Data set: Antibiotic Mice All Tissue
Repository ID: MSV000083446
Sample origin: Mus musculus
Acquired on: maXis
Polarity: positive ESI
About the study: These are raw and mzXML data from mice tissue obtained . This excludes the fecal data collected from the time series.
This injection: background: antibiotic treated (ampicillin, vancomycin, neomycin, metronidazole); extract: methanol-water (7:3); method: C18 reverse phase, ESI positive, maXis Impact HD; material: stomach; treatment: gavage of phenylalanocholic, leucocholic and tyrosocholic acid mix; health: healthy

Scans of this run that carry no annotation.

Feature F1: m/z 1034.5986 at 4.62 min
strong (>30%): 462.269 463.272 480.279 498.290 516.300
medium (5-30%): 337.253 464.271 481.282 482.281 499.293 500.293 517.304 1031.592 1032.597
weak (<5%): 518.306 1013.581 1034.601

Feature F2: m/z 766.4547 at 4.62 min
strong (>30%): 462.270 463.269 480.282 498.286
medium (5-30%): 281.017 464.275 466.298 481.280 482.274 498.214 499.291 500.291 516.267 516.309 517.276 517.310 518.326
weak (<5%): 763.315

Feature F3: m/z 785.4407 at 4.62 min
strong (>30%): 462.270 480.278 498.291 538.282
medium (5-30%): 192.066 317.180 337.257 463.267 464.261 481.286 499.293 500.299 516.302 520.287 539.216 539.281 540.281 541.278

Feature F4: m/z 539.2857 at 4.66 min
strong (>30%): 148.003
medium (5-30%): 119.049 147.813 337.256 359.230 377.226 395.260 413.266 484.256 485.249 486.258 502.269 520.293
weak (<5%): 150.000 162.026 501.219 520.244 536.222

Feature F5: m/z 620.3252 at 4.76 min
strong (>30%): 477.990 540.008
medium (5-30%): 125.992 331.953 393.970 413.976 415.973 455.989 457.983 475.992 541.011 558.020
weak (<5%): 204.970 289.942 291.939 333.955 352.945 353.957

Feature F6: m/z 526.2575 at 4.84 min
strong (>30%): 331.079
medium (5-30%): 315.053 332.086
weak (<5%): 119.053 129.105 147.040 179.046 201.084 203.940 224.148 245.118 270.045 298.038 298.063 316.055 333.092

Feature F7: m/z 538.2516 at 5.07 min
strong (>30%): 520.237 538.249
medium (5-30%): 110.060 133.067 148.003 151.042 184.074 185.167 194.117 286.994 296.240 359.242 403.210 484.239 486.255 502.218 522.237 536.241

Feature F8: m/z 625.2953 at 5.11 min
strong (>30%): 622.031 623.035
medium (5-30%): 162.021 179.049 233.056 299.200 393.966 475.993 477.991 540.009 541.010
weak (<5%): 133.066 287.948 308.088 317.215 413.974 415.975 558.020

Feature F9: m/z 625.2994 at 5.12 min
strong (>30%): 622.027 623.030
medium (5-30%): 179.047 477.989 540.009
weak (<5%): 162.020 233.062 289.941 299.198 308.090 317.214 395.966 455.988 476.001 541.018 558.014 559.019 621.934

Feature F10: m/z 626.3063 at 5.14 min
strong (>30%): 623.034
medium (5-30%): 110.066 179.050 212.914 243.205 283.064 293.114 308.100 317.211 331.946 393.970 477.984 478.992 539.986 541.005 559.018 622.031 624.041

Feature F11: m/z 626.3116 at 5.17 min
strong (>30%): 623.036
medium (5-30%): 179.039 204.971 257.125 331.954 353.956 354.945 417.952 540.010 541.010 622.026 622.961 624.030 624.084
weak (<5%): 141.102 265.113 478.985 622.080

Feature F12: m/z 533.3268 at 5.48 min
strong (>30%): 184.073
medium (5-30%): 86.094 104.107 185.077 210.050 258.096 518.322
weak (<5%): 159.087 170.089 191.104 211.058 226.060 235.097 320.250 354.194 460.276 531.275

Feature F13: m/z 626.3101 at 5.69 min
strong (>30%): 623.037
medium (5-30%): 146.980 209.104 251.108 268.989 292.936 301.191 393.969 413.983 475.991 478.997 479.262 479.991 541.008 559.011 622.040 622.955 624.035

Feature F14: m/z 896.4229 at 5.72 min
strong (>30%): 488.275
medium (5-30%): 85.030 109.033 152.071 153.079 238.241 294.073 295.073 362.129 410.265 489.277 490.290 518.289 519.284 536.295 676.290 868.958 871.004

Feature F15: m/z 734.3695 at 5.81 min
strong (>30%): 152.070 488.277
medium (5-30%): 122.060 134.058 140.072 170.084 184.073 188.092 202.032 220.035 276.062 294.070 410.268 489.282 490.287 518.288 536.299 698.358

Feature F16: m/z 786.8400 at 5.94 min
strong (>30%): 145.048 163.059 325.110
medium (5-30%): 85.028 101.075 104.109 184.070 258.116 294.071 326.116 378.115 385.290 397.336 516.307 547.302 564.325 762.367 762.409

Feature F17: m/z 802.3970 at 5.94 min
strong (>30%): 220.037 337.274
medium (5-30%): 115.080 136.077 140.068 179.048 188.090 221.039 229.150 306.015 329.187 337.223 338.286 431.211 437.191 448.126 490.279 703.092

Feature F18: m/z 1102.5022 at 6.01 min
strong (>30%): 454.286 532.302 1102.514
medium (5-30%): 152.072 170.082 204.091 220.035 313.275 455.308 533.304 534.311 562.311 563.318 580.314 581.317 616.360 940.481 941.442

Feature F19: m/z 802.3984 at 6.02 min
strong (>30%): 152.070 337.273 556.304
medium (5-30%): 122.060 140.072 153.075 170.081 188.096 220.038 338.278 350.146 437.194 478.292 538.294 557.308 586.310 604.330 605.325

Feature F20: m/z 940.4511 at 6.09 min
strong (>30%): 532.304
medium (5-30%): 152.070 188.094 220.035 313.274 314.276 454.293 455.296 514.292 533.306 562.317 563.319 580.327 616.355 940.454
weak (<5%): 534.316 581.336 598.335

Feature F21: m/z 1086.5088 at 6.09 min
strong (>30%): 516.306
medium (5-30%): 152.070 294.075 438.296 439.301 517.312 518.316 546.320 547.330 564.331 565.329 582.333 600.350 726.382 744.387 762.398 1086.514
weak (<5%): 924.475

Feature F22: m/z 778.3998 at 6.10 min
strong (>30%): 220.037 313.274
medium (5-30%): 152.073 314.278 532.301
weak (<5%): 122.059 206.098 221.044 239.238 250.042 268.059 286.068 315.285 350.143 430.100 466.124 530.282 533.310

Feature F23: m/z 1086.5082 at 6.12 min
strong (>30%): 516.309
medium (5-30%): 152.071 294.074 438.298 439.300 517.313 546.322 547.325 564.332 565.330 582.342 600.355 726.392 744.394
weak (<5%): 324.083 518.311 601.352 1068.498

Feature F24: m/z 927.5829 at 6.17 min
strong (>30%): 518.321 519.330
medium (5-30%): 104.107 152.073 184.073 410.266 474.251 476.315 500.316 516.309 517.308 520.331 548.340 566.330
weak (<5%): 188.091 452.285 457.238 475.259

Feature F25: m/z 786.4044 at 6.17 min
strong (>30%): 184.072 540.311 541.311
medium (5-30%): 91.054 122.058 140.071 152.073 170.079 188.091 220.040 276.063 462.304 474.250 476.285 476.314 542.316 570.337 571.328

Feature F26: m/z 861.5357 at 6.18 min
strong (>30%): 454.325
medium (5-30%): 104.105 105.113 311.254 391.236 410.260 411.272 434.264 452.271 454.260 455.334 456.337 476.304
weak (<5%): 132.077 229.110 391.212 453.270 550.349

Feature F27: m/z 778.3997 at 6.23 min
strong (>30%): 313.274 314.274 532.305
medium (5-30%): 140.071 152.074 188.093 206.100 220.037 294.078 350.140 494.326 514.291 515.303 533.303 534.307 562.310 580.323 581.322

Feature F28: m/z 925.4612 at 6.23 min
strong (>30%): 516.309 517.311
medium (5-30%): 152.070 276.066 438.296 474.298 518.316 546.320 547.323 564.329
weak (<5%): 104.107 140.071 170.080 220.036 294.072 439.297 565.331 582.345

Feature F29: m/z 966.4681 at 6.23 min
strong (>30%): 104.107 452.317 474.298 516.307 558.319 559.324 588.329
medium (5-30%): 152.069 339.289 457.236 475.304 480.307 494.321 517.308 518.328 589.334 606.341 966.478

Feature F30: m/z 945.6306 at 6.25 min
strong (>30%): 452.313 494.323
medium (5-30%): 104.107 184.073 453.317 454.328 495.327 945.630
weak (<5%): 476.316 496.332

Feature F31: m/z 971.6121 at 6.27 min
strong (>30%): 494.324
medium (5-30%): 104.106 184.073 495.329
weak (<5%): 216.063 258.111 452.309 477.319 482.325 494.241 496.324 518.320 559.325

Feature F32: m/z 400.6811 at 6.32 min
strong (>30%): 188.091 210.966 228.978 239.995 252.980 270.987 284.017 359.003
medium (5-30%): 128.069 221.982 246.985 258.003 278.014 296.012 306.002 308.018 326.026 355.016

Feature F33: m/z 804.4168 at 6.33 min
strong (>30%): 152.070 339.289 558.319 559.325
medium (5-30%): 140.069 188.092 220.037 340.292 350.147 436.286 480.312 540.307 541.315 560.325 588.333 606.339 768.393 804.416

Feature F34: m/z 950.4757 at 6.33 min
strong (>30%): 152.068 184.071 542.326 543.326 590.342
medium (5-30%): 188.090 276.059 294.069 464.311 465.316 512.195 520.345 544.320 572.331 573.341 591.352 626.372 752.396

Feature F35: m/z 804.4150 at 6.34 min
strong (>30%): 339.289 558.320 559.321
medium (5-30%): 134.058 140.071 152.071 188.089 220.036 340.291 350.146 480.310 540.311 560.328 588.330 606.341 607.356 768.394 804.413

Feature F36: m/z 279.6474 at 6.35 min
strong (>30%): 104.109 125.000 181.026 184.072 190.964 240.099
medium (5-30%): 86.094 112.991 136.935 154.946 166.062 172.955 180.956 198.964 210.963 216.983 228.977 246.982

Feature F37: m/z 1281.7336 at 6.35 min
strong (>30%): 520.341
medium (5-30%): 184.072 482.324 521.343 804.417 805.420
weak (<5%): 480.337 522.347 558.319 762.414 786.396 806.419

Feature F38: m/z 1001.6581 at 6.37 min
strong (>30%): 184.073 482.327 520.341 521.344
medium (5-30%): 104.107 185.077 478.294 480.347 481.350 483.328 522.346 526.293 999.679 1001.659
weak (<5%): 337.273 385.273 502.332 527.298

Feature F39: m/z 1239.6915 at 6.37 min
strong (>30%): 516.308 762.404 763.408
medium (5-30%): 439.305 478.288 479.294 480.339 482.321 517.309 520.348 521.336 546.321 582.342 726.374 727.415 744.398 745.395 764.427

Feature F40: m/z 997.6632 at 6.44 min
strong (>30%): 478.333 520.343
medium (5-30%): 104.107 184.072 479.335 480.343 521.346 522.349 997.667
weak (<5%): 424.284 502.329

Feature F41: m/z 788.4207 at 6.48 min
strong (>30%): 542.328
medium (5-30%): 122.061 140.069 152.070 170.080 184.073 188.089 220.036 276.060 294.073 313.272 350.145 464.315 543.329 544.337 572.337 590.352
weak (<5%): 134.062

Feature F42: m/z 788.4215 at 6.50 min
strong (>30%): 152.068 542.329 543.334
medium (5-30%): 104.106 122.061 140.071 170.083 184.073 206.101 220.036 276.063 277.068 464.326 543.279 544.332 572.338 573.340 590.342

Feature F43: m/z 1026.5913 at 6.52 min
strong (>30%): 313.276 508.341 520.339 521.338
medium (5-30%): 104.107 184.075 314.283 454.288 468.341 502.340 509.350
weak (<5%): 454.253 455.287 469.358 490.331 508.094 542.327 568.338

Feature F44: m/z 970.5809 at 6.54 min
strong (>30%): 462.298 466.331 508.341
medium (5-30%): 104.108 184.074 247.243 290.287 308.291 444.291 463.300 467.332 468.341 478.323 496.346 509.346
weak (<5%): 508.265 510.352 520.337

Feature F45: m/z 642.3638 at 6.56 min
strong (>30%): 188.092 339.290
medium (5-30%): 106.069 122.061 140.071 152.072 170.083 206.103 220.038 276.061 294.073 340.291 540.314 558.325 559.326
weak (<5%): 124.073 134.060 341.304

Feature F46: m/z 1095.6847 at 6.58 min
strong (>30%): 184.074 496.340
medium (5-30%): 497.344 498.349 606.341 642.365
weak (<5%): 185.079 558.324 624.343 643.365

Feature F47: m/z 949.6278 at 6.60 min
strong (>30%): 184.073 496.341
medium (5-30%): 454.294 497.345
weak (<5%): 185.077 313.273 478.330 498.348

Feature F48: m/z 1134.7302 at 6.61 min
strong (>30%): 454.293
medium (5-30%): 455.296 907.579 908.586
weak (<5%): 313.276 436.282 456.302 496.341 907.504 909.589

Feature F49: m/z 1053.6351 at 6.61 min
strong (>30%): 313.277 454.295 516.311 600.353
medium (5-30%): 314.280 393.235 436.282 455.296 517.310 546.324 564.334 565.334 582.342 601.361 602.354
weak (<5%): 152.072 437.287 518.317

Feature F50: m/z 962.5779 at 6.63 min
strong (>30%): 313.276 454.294
medium (5-30%): 184.074 216.065 314.278 315.278 339.289 436.284 437.285 455.297 466.328 496.346 504.341 505.350
weak (<5%): 282.280 393.246 456.309 508.349

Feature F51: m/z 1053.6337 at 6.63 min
strong (>30%): 454.297 516.309 600.357
medium (5-30%): 282.272 313.276 339.289 436.287 437.296 455.301 517.312 518.300 546.315 564.330 565.327 582.344 583.343 601.356 602.358

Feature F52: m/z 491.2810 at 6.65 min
strong (>30%): 184.075
medium (5-30%): 86.099 104.107 125.000 155.009
weak (<5%): 98.987 258.107 313.278 449.195 478.327

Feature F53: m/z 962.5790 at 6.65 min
strong (>30%): 339.291 340.295 466.331 496.339 497.344
medium (5-30%): 104.107 184.074 341.297 419.258 467.337 468.308 468.353 469.359 480.311 481.315 482.336 498.351
weak (<5%): 313.280

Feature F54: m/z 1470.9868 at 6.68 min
strong (>30%): 991.678 992.684
medium (5-30%): 496.346 497.344 992.554 992.612 993.697
weak (<5%): 599.460 993.632

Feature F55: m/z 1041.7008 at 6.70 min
strong (>30%): 496.346 546.362 1041.702
medium (5-30%): 104.108 184.075 497.348 518.340 528.355 547.364 548.360
weak (<5%): 186.019 189.095 478.327 498.361 510.360 519.319 560.367 599.454

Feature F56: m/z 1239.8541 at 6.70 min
strong (>30%): 991.687 992.686
medium (5-30%): 496.347 991.593 993.697
weak (<5%): 497.351 991.542 994.712

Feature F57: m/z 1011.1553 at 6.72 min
strong (>30%): 496.344 518.323
medium (5-30%): 104.106 184.073 440.306 480.317 497.356 518.273 519.323 520.334 522.357 523.357 534.359 570.375
weak (<5%): 196.068 481.311 498.337 535.365

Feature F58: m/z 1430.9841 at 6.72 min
strong (>30%): 496.343 497.348 991.673
medium (5-30%): 480.311 522.355 952.493 992.685
weak (<5%): 440.330 466.326 481.317 496.258 498.355 523.363 919.617 953.512 959.634 991.581 993.678

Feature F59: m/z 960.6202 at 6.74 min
strong (>30%): 339.291 480.311
medium (5-30%): 184.074 340.294 462.301 481.314 482.318 522.358
weak (<5%): 419.258 463.303 523.363

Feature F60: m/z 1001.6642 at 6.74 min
strong (>30%): 184.074 522.359
medium (5-30%): 480.312 523.362 524.364
weak (<5%): 185.078 504.351 520.344

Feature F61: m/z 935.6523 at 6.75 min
strong (>30%): 496.342
medium (5-30%): 104.107 184.074 497.345
weak (<5%): 478.330 498.352

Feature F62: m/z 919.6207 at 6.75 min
strong (>30%): 339.291 438.301 480.313
medium (5-30%): 340.295 419.260 439.306 440.315 462.302 463.305 481.316 482.320
weak (<5%): 198.054 216.066 266.286 284.297 308.296 420.287

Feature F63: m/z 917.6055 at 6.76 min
strong (>30%): 339.291 438.301 480.312
medium (5-30%): 340.296 439.304 462.301 481.316
weak (<5%): 216.065 266.284 284.297 308.295 419.258 420.288 463.306 482.320

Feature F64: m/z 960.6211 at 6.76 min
strong (>30%): 339.291 480.311
medium (5-30%): 184.074 340.296 462.301 481.314 522.358 523.363
weak (<5%): 419.258 438.301 463.303 482.315 520.345

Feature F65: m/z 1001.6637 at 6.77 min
strong (>30%): 184.075 522.358
medium (5-30%): 104.103 496.338 504.344 520.337 523.358
weak (<5%): 185.077 339.290 480.295 481.312 510.346 518.323 520.284 521.369 524.282 524.364 562.357

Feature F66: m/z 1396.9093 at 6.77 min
strong (>30%): 438.298 480.309 917.603 959.619
medium (5-30%): 439.306 481.317 496.342 522.357 523.362 875.583 918.613 919.596 960.624 961.629
weak (<5%): 524.383 570.364 876.589 1396.914

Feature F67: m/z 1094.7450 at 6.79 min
strong (>30%): 438.302
medium (5-30%): 439.305 875.597 876.599
weak (<5%): 440.308 877.602

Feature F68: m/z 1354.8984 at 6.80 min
strong (>30%): 438.302 875.596
medium (5-30%): 439.305 480.313 481.315 522.364 523.367 876.602 917.606 918.614
weak (<5%): 440.310 496.344 520.351 521.356 877.617 919.603 919.640 955.646

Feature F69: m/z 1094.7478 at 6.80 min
strong (>30%): 438.301
medium (5-30%): 439.305 875.597 876.601
weak (<5%): 440.309 877.602

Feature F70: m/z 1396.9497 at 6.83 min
strong (>30%): 522.360
medium (5-30%): 523.363 959.644 960.660
weak (<5%): 524.365

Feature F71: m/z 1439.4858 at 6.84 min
strong (>30%): 522.359 1003.733 1004.726
medium (5-30%): 482.363 523.356 959.664 963.724 1001.670 1002.641 1003.627 1004.588 1004.648 1005.722
weak (<5%): 522.282 960.664 964.702 1003.557 1043.716

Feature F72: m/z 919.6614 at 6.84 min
strong (>30%): 482.364
medium (5-30%): 104.108 483.366
weak (<5%): 484.372

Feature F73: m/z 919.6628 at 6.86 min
strong (>30%): 480.353 482.367
medium (5-30%): 104.107 481.355 483.371 484.378

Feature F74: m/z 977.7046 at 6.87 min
strong (>30%): 480.352 482.366 496.346
medium (5-30%): 104.108 184.075 481.357 483.369 497.351 502.333 522.363 975.688 977.705
weak (<5%): 258.111 478.336 482.287 484.370 498.349 510.360
